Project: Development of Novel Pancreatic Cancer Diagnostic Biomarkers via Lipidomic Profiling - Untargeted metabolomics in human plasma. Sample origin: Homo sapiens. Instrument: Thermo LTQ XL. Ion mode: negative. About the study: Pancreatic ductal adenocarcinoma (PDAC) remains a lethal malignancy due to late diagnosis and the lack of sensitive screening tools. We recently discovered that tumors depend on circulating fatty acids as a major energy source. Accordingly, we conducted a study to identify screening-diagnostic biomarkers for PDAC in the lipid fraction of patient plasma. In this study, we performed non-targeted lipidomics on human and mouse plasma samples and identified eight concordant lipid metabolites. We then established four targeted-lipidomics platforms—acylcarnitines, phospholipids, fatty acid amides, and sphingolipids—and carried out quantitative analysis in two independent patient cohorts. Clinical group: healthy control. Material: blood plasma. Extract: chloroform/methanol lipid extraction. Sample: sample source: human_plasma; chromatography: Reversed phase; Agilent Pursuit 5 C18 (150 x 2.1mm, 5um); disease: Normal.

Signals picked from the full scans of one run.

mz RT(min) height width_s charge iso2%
155.0 6.65 5.7e4 18 - -
239.1 6.70 1.7e4 16 - -
219.0 6.70 1.7e4 18 - -
249.0 6.71 2.5e4 5 - -
800.5 6.72 1.7e4 6 - -
815.5 6.76 1.2e4 7 - -
747.6 6.81 3.5e5 9 1 12
115.2 6.81 1.0e4 3 - -
145.8 6.81 9.8e3 11 - -
737.5 6.83 1.0e4 6 - -
115.2 6.91 1.1e4 12 - -
850.6 6.92 1.1e5 8 1 14
103.0 6.92 4.3e4 28 - -
773.6 6.99 2.8e4 6 - -
91.0 6.99 2.4e4 49 - -
776.5 7.00 3.8e4 6 1 -
111.0 7.00 2.6e4 37 - -
582.5 7.05 1.7e4 6 - -
826.6 7.07 1.4e5 8 1 12
251.1 7.13 9.1e3 16 - -
852.6 7.14 1.7e4 9 - -
749.6 7.15 1.3e4 3 - -
802.6 7.23 1.7e5 11 1 12
115.2 7.27 9.5e3 11 - -
239.1 7.35 1.3e4 33 - -
249.0 7.37 3.4e4 10 - -
138.0 7.37 1.8e4 8 - -
219.0 7.38 1.4e4 7 - -
852.6 7.42 2.6e4 6 1 -
103.0 7.48 3.9e4 19 - -
187.1 7.49 1.8e4 14 - -
722.5 7.51 7.2e4 5 1 -
495.3 7.52 6.8e4 10 1 -
469.3 7.52 6.8e4 10 - -
127.0 7.52 5.0e4 13 - -
395.4 7.52 2.4e4 8 - -
409.4 7.52 1.9e4 5 - -
828.6 7.53 4.6e4 19 1 -
141.0 7.53 2.8e4 10 - -
423.4 7.53 2.0e4 4 - -
113.0 7.56 2.4e6 5 - -
749.5 7.56 4.3e4 7 - -
748.5 7.60 8.0e4 8 - -
113.0 7.61 2.8e6 4 1 -
181.0 7.62 1.1e5 9 - -
130.0 7.62 9.2e4 8 - -
157.0 7.62 6.7e4 8 - -
139.0 7.62 2.4e4 9 - -
381.4 7.62 2.2e4 7 - -
293.2 7.62 2.0e4 6 - -
581.5 7.63 3.1e4 6 - -
249.0 7.65 9.0e4 7 - -
316.9 7.65 2.3e4 7 - -
201.1 7.65 2.0e4 7 - -
812.6 7.70 2.1e4 5 - -
239.1 7.70 1.2e4 7 - -
138.0 7.71 1.3e4 7 - -
775.6 7.76 7.8e4 8 1 -
778.6 7.81 1.8e4 6 - -
878.6 7.83 3.0e4 8 1 -
804.6 7.93 1.5e5 10 1 13
115.2 7.96 1.0e4 5 - -
233.2 8.00 1.1e4 37 - -
103.0 8.05 3.4e4 19 - -
854.6 8.07 7.6e4 10 1 13
111.0 8.10 2.6e4 48 - -
129.0 8.11 3.7e4 39 - -
250.1 8.13 6.3e4 70 1 -
131.1 8.17 9.5e3 20 - -
830.6 8.26 1.0e5 14 1 -
832.6 8.32 1.4e4 10 - -
219.0 8.42 1.6e4 66 - -
239.0 8.42 1.2e4 31 - -
130.0 8.45 1.9e4 9 - -
229.2 8.45 1.3e4 7 - -
316.9 8.46 2.4e4 10 - -
175.0 8.49 1.4e4 15 - -
750.5 8.56 1.7e4 7 - -
91.0 8.58 1.9e4 7 - -
856.6 8.64 4.6e4 12 1 -
127.0 8.65 1.7e4 10 - -
159.1 8.74 2.4e4 113 - -
157.0 8.74 2.2e4 47 - -
249.0 8.82 1.0e5 16 - -
181.0 8.82 9.5e4 29 - -
229.2 8.82 1.5e4 19 - -
316.9 8.83 3.8e4 14 - -
103.0 8.86 3.9e4 16 - -
130.0 8.86 2.7e4 14 - -
131.1 8.86 1.5e4 30 - -
201.1 8.91 2.1e4 51 - -
175.0 8.91 1.7e4 27 - -
803.6 9.03 5.9e4 11 1 -
830.6 9.04 1.5e4 17 - -
131.1 9.13 1.3e4 7 - -
832.6 9.22 4.3e4 12 1 -
829.6 9.22 2.8e4 22 - -
111.0 9.25 2.9e4 18 - -
127.0 9.25 1.8e4 17 - -
129.0 9.26 2.5e4 27 - -
856.7 9.27 2.9e4 14 - -
855.7 9.33 5.1e4 15 - -
138.0 9.47 1.9e4 131 - -
105.0 9.53 1.6e4 7 - -
293.2 9.56 1.3e4 10 - -
229.2 9.58 1.7e4 48 - -
243.0 9.63 1.7e4 34 - -
817.6 9.74 1.3e4 3 - -
215.2 9.82 1.4e4 13 - -
201.1 10.14 2.3e4 73 - -
113.0 10.23 7.2e5 63 - -
249.0 10.23 2.0e5 59 - -
181.0 10.23 1.8e5 62 - -
316.9 10.23 9.5e4 24 - -
103.0 10.23 7.6e4 22 - -
130.0 10.23 6.1e4 25 - -
173.1 10.23 5.7e4 73 - -
238.9 10.23 4.9e4 24 - -
175.0 10.23 4.1e4 60 - -
384.9 10.23 3.2e4 23 - -
187.1 10.23 3.1e4 70 - -
306.9 10.23 2.7e4 24 - -
105.0 10.23 2.6e4 23 - -
157.0 10.23 2.5e4 66 - -
145.1 10.23 2.5e4 133 - -
170.9 10.29 2.2e4 56 - -
227.0 10.29 1.8e4 16 - -
242.9 10.33 2.0e4 23 - -
159.1 10.39 1.8e4 6 - -
91.0 10.50 1.8e4 12 - -
831.7 10.55 3.6e4 16 1 -
129.0 10.55 2.2e4 22 - -
111.0 10.55 2.1e4 15 - -
857.7 10.57 5.8e4 17 1 -
127.0 10.58 1.5e4 14 - -
159.1 10.80 1.9e4 24 - -
201.1 10.80 1.7e4 24 - -
138.0 11.02 1.7e4 24 - -
666.6 11.04 1.9e4 9 - -
692.6 11.10 2.4e4 12 - -
384.9 11.27 2.7e4 34 - -
157.0 11.28 2.2e4 143 - -
306.9 11.36 2.5e4 32 - -
105.0 11.36 2.3e4 39 - -
159.1 11.51 2.1e4 21 - -
201.1 11.51 2.0e4 52 - -
845.7 11.62 2.3e4 13 - -
680.6 12.10 2.1e4 6 - -
316.9 12.19 1.1e5 54 - -
306.9 12.19 3.3e4 49 - -
130.0 12.37 8.1e4 51 - -
105.0 12.37 2.5e4 57 - -
201.1 12.37 1.8e4 15 - -
238.9 12.38 5.6e4 52 - -
384.9 12.38 4.0e4 50 - -
170.9 12.43 2.7e4 65 - -
201.1 12.56 2.1e4 39 - -
138.0 12.56 1.8e4 33 - -
145.1 12.60 2.2e4 120 - -
159.1 12.63 2.1e4 7 - -
859.7 12.76 3.5e4 17 1 -
684.6 13.27 4.1e4 15 - -
694.6 13.28 5.7e4 16 1 -
145.1 13.59 1.7e4 20 - -
240.9 13.64 2.1e4 22 - -
147.0 13.64 1.8e4 5 - -
147.0 13.80 1.8e4 7 - -
240.9 13.97 1.8e4 13 - -
157.0 14.11 1.7e4 8 - -
187.1 14.38 2.6e4 217 - -
145.1 14.46 2.2e4 61 - -
201.1 14.47 1.9e4 55 - -
159.1 14.63 2.2e4 22 - -
147.0 15.78 2.8e4 82 - -
139.0 17.05 2.4e4 17 - -
119.9 17.06 4.1e4 30 - -
147.0 17.23 8.1e4 27 - -
240.9 17.32 3.1e4 98 - -
170.9 17.40 6.6e4 47 - -
306.9 17.41 8.7e4 31 - -
238.9 17.42 1.2e5 50 - -
105.0 17.44 5.3e4 42 - -
249.0 17.45 5.7e5 13 - -
316.9 17.45 3.0e5 13 - -
384.9 17.45 1.1e5 12 - -
362.9 17.50 9.6e4 10 - -
378.9 17.51 8.4e4 10 - -
227.0 17.54 3.6e5 11 - -
295.0 17.54 1.5e5 12 - -
159.0 17.55 5.5e5 9 1 17
216.9 17.55 7.6e4 7 - -
273.0 17.56 8.6e4 2 - -
288.9 17.57 1.5e5 5 - -
304.9 17.58 8.6e4 6 - -
148.9 17.58 7.8e4 6 - -
191.9 17.62 6.8e4 23 - -
378.9 17.62 5.0e4 3 - -
129.0 17.70 5.9e4 6 - -
147.0 17.78 1.9e5 46 - -
91.0 17.97 5.8e5 6 - -
119.9 17.97 1.2e5 47 - -
232.9 17.97 9.8e4 60 - -
306.9 17.97 8.4e4 5 - -
91.0 18.21 7.3e5 4 - -
169.0 18.26 4.7e4 7 - -
91.0 18.32 6.2e5 3 - -
97.0 18.32 8.4e4 9 - -
91.0 18.67 5.7e5 3 - -
91.0 18.84 6.8e5 2 - -
232.9 18.84 7.7e4 53 - -
378.9 18.99 5.3e4 17 - -
91.0 19.05 1.1e6 5 - -
89.0 19.05 9.1e4 5 - -
91.0 19.16 2.8e5 5 - -
169.0 19.16 6.1e4 49 - -
306.9 19.45 5.7e4 25 - -
91.0 19.55 4.2e5 9 - -
306.9 19.55 6.3e4 6 - -
384.9 19.55 6.0e4 4 - -
306.9 19.65 5.3e4 6 - -
169.0 19.77 5.0e4 11 - -
384.9 19.80 5.3e4 9 - -
91.0 19.81 4.9e5 3 - -
